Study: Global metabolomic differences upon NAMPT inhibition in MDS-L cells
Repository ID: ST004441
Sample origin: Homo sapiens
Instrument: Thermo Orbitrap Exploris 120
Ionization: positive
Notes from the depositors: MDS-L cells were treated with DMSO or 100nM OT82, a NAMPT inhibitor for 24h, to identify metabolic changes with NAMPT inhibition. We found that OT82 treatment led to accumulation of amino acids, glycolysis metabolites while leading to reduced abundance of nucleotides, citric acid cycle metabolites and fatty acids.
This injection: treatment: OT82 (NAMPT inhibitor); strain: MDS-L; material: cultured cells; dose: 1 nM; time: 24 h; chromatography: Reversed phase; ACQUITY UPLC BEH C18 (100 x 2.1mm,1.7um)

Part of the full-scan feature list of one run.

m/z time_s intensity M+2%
158.154 119 8.4e6 -
226.180 119 3.1e6 -
244.191 119 2.7e6 -
427.267 119 2.1e6 4
288.290 119 5.9e5 -
279.039 121 1.4e6 -
343.788 121 6.2e5 -
703.575 122 2.7e6 -
343.286 122 1.6e6 -
732.555 122 1.0e6 -
302.305 122 6.3e5 -
295.227 122 5.8e5 -
343.295 122 2.3e6 3
365.278 122 2.1e6 -
331.248 122 1.3e6 -
353.230 122 1.2e6 -
299.110 122 6.4e5 -
760.586 123 1.5e6 -
427.267 123 1.4e6 -
786.601 123 6.4e5 -
74.096 124 7.1e5 -
261.110 124 6.3e5 -
304.300 125 3.5e8 2
228.196 125 4.0e6 -
250.178 125 3.6e6 -
91.054 125 1.9e6 -
109.023 125 6.7e5 -
91.055 125 5.6e5 -
213.146 125 3.1e6 -
163.112 126 1.5e6 -
300.326 126 1.2e6 -
782.569 126 7.0e5 -
725.557 126 5.8e5 -
758.570 126 5.3e5 -
353.230 126 1.4e6 -
182.985 126 1.4e6 -
331.248 126 7.2e5 -
330.316 127 7.9e5 -
74.096 127 1.3e6 -
256.300 127 8.5e5 -
423.235 128 1.1e6 -
80.050 128 1.0e6 -
279.157 128 5.4e5 -
330.337 128 7.1e5 -
85.076 128 7.1e5 -
83.060 128 5.1e5 -
409.175 129 1.5e6 -
226.951 129 1.2e6 -
158.154 129 2.8e6 -
387.193 129 1.1e6 -
453.168 129 3.2e6 6
415.212 129 6.0e7 4
460.269 129 5.1e7 5
437.194 129 4.6e7 4
432.238 129 3.3e7 4
851.398 129 1.0e7 14
846.443 129 6.1e6 16
255.582 129 2.0e6 -
531.274 129 1.7e6 -
281.138 129 1.6e6 -
235.069 129 1.3e6 -
505.181 129 9.7e5 -
397.201 129 8.3e5 -
119.084 129 7.4e5 -
488.301 129 7.2e5 -
494.254 129 6.7e5 -
276.096 129 6.6e5 -
295.118 129 5.8e5 -
458.254 130 1.7e6 -
442.171 130 1.2e6 -
867.372 130 8.8e5 -
746.536 130 5.0e6 12
400.342 131 5.7e5 -
332.331 131 6.7e8 3
91.054 131 4.0e6 -
111.020 131 1.5e6 -
709.661 131 6.3e5 -
91.054 132 3.0e6 -
179.107 132 9.3e5 -
98.512 133 2.9e6 -
89.507 133 1.6e6 -
85.076 134 2.1e6 -
113.071 134 1.6e6 -
83.061 134 1.3e6 -
124.087 134 1.2e6 -
337.105 134 4.0e6 1
307.188 134 2.4e6 -
414.241 135 6.1e5 -
113.071 135 5.5e5 -
195.102 136 4.7e6 -
89.507 136 1.4e6 -
111.020 136 1.2e6 -
167.070 136 8.5e5 -
573.173 136 5.3e5 6
369.352 137 8.8e5 -
284.331 137 6.3e5 -
358.368 139 7.2e5 -
442.259 139 1.1e6 4
493.353 140 5.6e5 -
473.818 140 6.2e5 -
113.071 140 6.5e5 -
124.087 140 5.7e5 -
451.805 141 6.4e5 -
429.792 141 8.3e5 -
365.136 142 1.1e6 -
335.219 142 1.2e6 -
395.363 142 1.1e6 -
417.345 142 6.4e5 -
360.362 143 1.5e8 4
421.233 143 1.6e6 -
399.251 143 1.2e6 -
444.309 143 5.7e5 -
91.054 143 6.9e5 -
616.463 143 6.8e5 -
572.437 144 7.4e5 -
528.411 144 9.3e5 -
484.385 145 9.7e5 -
445.314 145 5.9e5 -
480.826 146 5.2e5 -
81.045 147 2.8e6 -
85.076 147 1.1e6 -
113.071 147 1.0e6 -
124.087 147 9.5e5 -
99.055 147 8.5e5 -
83.060 147 7.6e5 -
458.813 147 6.1e5 -
436.800 147 6.0e5 -
530.348 151 7.0e5 -
507.272 151 5.9e5 5
485.113 153 2.3e6 20
465.821 154 5.5e5 -
85.076 154 5.1e5 -
659.288 157 3.1e6 8
682.364 157 2.7e6 9
654.333 157 1.9e6 8
637.306 157 1.3e6 6
99.055 157 5.1e5 -
512.416 158 7.7e5 4
517.371 158 5.4e5 -
473.345 158 1.0e6 4
468.390 158 9.3e5 4
576.332 159 2.4e6 9
429.319 159 1.8e6 3
553.257 159 7.8e5 7
424.363 159 6.4e5 3
80.050 159 2.2e6 -
385.293 159 1.2e6 3
341.266 160 8.1e5 2
85.076 161 6.4e5 -
113.071 165 6.2e5 -
99.055 165 6.0e5 -
124.087 165 6.0e5 -
388.394 166 1.5e6 4
487.361 168 9.0e5 4
443.335 168 2.1e6 3
399.308 168 1.9e6 2
355.282 168 1.5e6 -
378.358 168 9.1e5 2
422.384 168 8.2e5 3
394.353 168 8.0e5 3
482.405 168 7.2e5 4
438.379 168 6.5e5 4
85.076 170 6.3e5 -
559.132 170 2.9e6 27
582.208 170 8.3e5 24
554.176 170 6.7e5 25
113.071 177 5.1e5 -
633.151 197 1.5e6 34
656.227 197 5.7e5 36
85.076 198 7.0e5 -
99.055 200 7.2e5 -
124.087 200 6.8e5 -
85.076 203 5.4e5 -
99.055 203 5.1e5 -
99.055 207 5.9e5 -
666.369 208 1.3e6 9
643.293 208 1.2e6 7
85.076 208 7.8e5 -
99.055 208 6.0e5 -
536.166 215 6.0e6 31
564.197 215 1.2e6 26
541.121 215 9.8e5 26
85.076 216 7.0e5 -
610.185 217 9.0e5 -
99.055 218 6.1e5 -
99.055 220 5.2e5 -
85.076 225 1.8e6 -
99.056 225 1.1e6 -
83.061 225 1.0e6 -
113.071 225 9.3e5 -
87.092 225 5.8e5 -
128.118 225 5.7e5 -
413.266 225 3.0e6 4
158.964 226 3.0e6 -
425.215 226 1.7e6 3
226.951 226 1.4e7 1
90.977 226 5.8e6 -
74.096 226 5.5e6 -
430.914 226 4.8e6 3
362.926 226 4.3e6 2
498.902 226 3.0e6 3
294.939 226 1.7e6 2
540.890 226 5.1e5 -
566.889 226 2.1e6 -
634.877 226 1.4e6 -
702.864 226 1.3e6 5
770.851 226 8.7e5 5
391.284 226 8.1e5 -
838.839 226 7.9e5 -
247.167 227 1.3e7 1
102.128 227 6.0e6 -
124.087 227 1.2e6 -
144.982 227 1.6e7 51
145.170 227 6.7e6 -
173.201 227 3.3e6 -
100.112 227 2.2e6 -
171.186 227 1.9e6 -
117.139 227 1.7e6 -
241.204 227 8.4e5 -
214.228 227 8.2e5 -
201.233 227 7.2e5 -
130.159 227 6.6e5 -
121.966 227 6.2e5 -
223.988 227 3.4e6 -
230.140 227 1.2e6 -
184.986 227 6.2e7 38
90.507 227 3.5e7 -
91.505 227 1.2e7 -
111.519 227 1.2e7 -
94.045 227 9.4e6 -
140.996 227 7.4e6 34
82.537 227 5.1e6 -
185.983 227 3.6e6 -
100.014 227 3.4e6 -
161.970 227 3.1e6 -
330.916 227 3.0e6 -
289.889 227 3.0e6 -
188.979 227 2.9e6 24
119.528 227 2.8e6 -
332.916 227 2.2e6 -
291.890 227 2.1e6 -
334.912 227 1.7e6 -
143.981 227 1.6e6 -
151.035 227 1.6e6 -
91.006 227 1.4e6 -
181.014 227 1.3e6 -
92.504 227 1.3e6 -
293.885 227 1.3e6 -
291.885 227 1.3e6 -
120.526 227 1.0e6 -
123.040 227 8.0e5 -
332.911 227 7.0e5 -
309.900 227 6.9e5 -
69.994 227 6.9e5 -
94.545 227 6.6e5 -
102.509 227 6.4e5 -
182.022 227 5.7e5 -
125.972 227 5.3e5 -
111.020 228 2.7e8 -
112.018 228 1.1e8 4
99.512 228 6.0e7 -
182.985 228 3.5e7 -
131.534 228 2.9e7 -
139.988 228 2.6e7 43
111.522 228 2.5e7 -
100.510 228 2.2e7 -
207.018 228 1.9e7 40
113.017 228 1.6e7 -
141.959 228 1.5e7 35
80.050 228 1.3e7 -
132.531 228 1.2e7 -
112.520 228 1.0e7 -
165.991 228 8.3e6 32
156.991 228 6.2e6 -
115.964 228 5.3e6 -
184.002 228 4.7e6 -
112.518 228 4.6e6 -
100.011 228 4.0e6 -
132.035 228 3.8e6 -
101.509 228 3.4e6 -
226.012 228 2.8e6 40
287.889 228 2.4e6 -
163.991 228 2.3e6 -
158.986 228 2.3e6 -
400.764 228 2.2e6 -
117.960 228 2.2e6 -
180.990 228 1.9e6 -
145.954 228 1.7e6 -
73.532 228 1.6e6 -
133.530 228 1.5e6 -
133.033 228 1.5e6 -
328.915 228 1.5e6 -
108.518 228 1.5e6 -
120.026 228 1.4e6 -
185.997 228 1.4e6 -
112.517 228 1.3e6 -
140.962 228 1.2e6 -
101.012 228 1.1e6 -
157.989 228 1.1e6 -
78.999 228 1.1e6 -
95.044 228 9.8e5 -
187.981 228 9.6e5 17
113.528 228 9.5e5 -
271.917 228 9.2e5 -
211.011 228 9.1e5 -
101.010 228 9.0e5 -
163.965 228 8.8e5 -
109.515 228 8.5e5 -
307.900 228 8.2e5 -
121.023 228 7.6e5 -
208.015 228 7.4e5 -
133.975 228 7.2e5 -
401.761 228 7.1e5 -
133.031 228 7.1e5 -
393.740 228 6.9e5 -
132.032 228 6.9e5 -
92.006 228 6.7e5 -
98.961 228 5.5e5 -
83.536 228 5.5e5 -
106.520 228 5.2e5 -
109.522 228 5.8e6 -
159.969 228 4.2e6 -
125.986 228 3.6e6 -
98.014 228 3.5e6 -
167.013 228 3.2e6 -
181.988 228 2.5e6 -
89.008 228 2.5e6 -
102.536 228 1.7e6 -
68.993 228 1.5e6 -
138.995 228 1.1e6 -
153.993 228 9.4e5 -
183.986 228 8.0e5 -
143.997 228 6.6e5 -
305.899 228 6.0e5 -
102.034 228 1.8e7 -
110.522 228 1.0e7 -
90.526 228 9.3e6 -
109.023 228 6.7e6 -
81.521 228 4.5e6 -
119.014 228 4.1e6 -
205.017 228 3.8e6 -
130.522 228 3.7e6 -
122.547 228 2.4e6 -
760.586 228 1.3e6 -
407.756 228 9.7e5 -
108.023 228 9.7e5 -
150.996 228 7.2e5 -
184.485 228 6.0e5 -
70.013 228 5.9e5 -
137.988 228 5.6e5 -
131.023 228 5.3e5 -
110.020 228 1.1e8 -
154.990 228 2.5e7 -
195.993 228 3.4e6 -
130.533 228 3.2e6 -
118.528 228 3.1e6 -
399.764 228 1.7e6 -
343.286 228 1.6e6 -
178.991 228 8.6e5 -
732.554 228 7.9e5 -
420.764 228 5.8e5 -
175.492 228 5.7e5 -
703.575 229 1.3e6 -
167.999 229 5.4e6 -
116.524 229 3.4e6 -
126.972 229 3.4e6 -
110.521 229 2.3e6 -
149.988 229 1.9e6 -
152.995 229 1.5e6 -
168.999 229 6.6e5 -
110.519 229 1.6e6 -
137.037 229 7.0e5 -
155.991 229 6.5e5 -
105.016 230 9.4e5 -
109.524 230 5.7e5 -
125.530 230 9.4e5 -
68.993 231 1.6e6 -
147.031 232 5.3e5 -
282.910 236 4.1e6 -
241.884 237 1.3e6 -
259.894 237 7.1e5 -
99.512 237 5.9e6 -
172.956 237 1.4e6 -
174.953 237 5.5e5 -
68.993 238 1.9e6 -
115.964 238 1.2e6 -
105.520 239 6.3e5 -
97.515 239 6.0e6 -
184.986 240 1.9e6 -
113.964 240 2.5e7 -
111.522 240 1.4e6 -
90.007 240 1.2e6 -
131.974 240 4.5e6 -
99.512 240 5.1e6 -
99.013 240 2.1e6 -
90.507 240 1.8e6 -
68.993 241 2.3e6 -
90.005 241 6.4e5 -
138.480 241 5.2e5 -
89.507 241 6.1e7 -
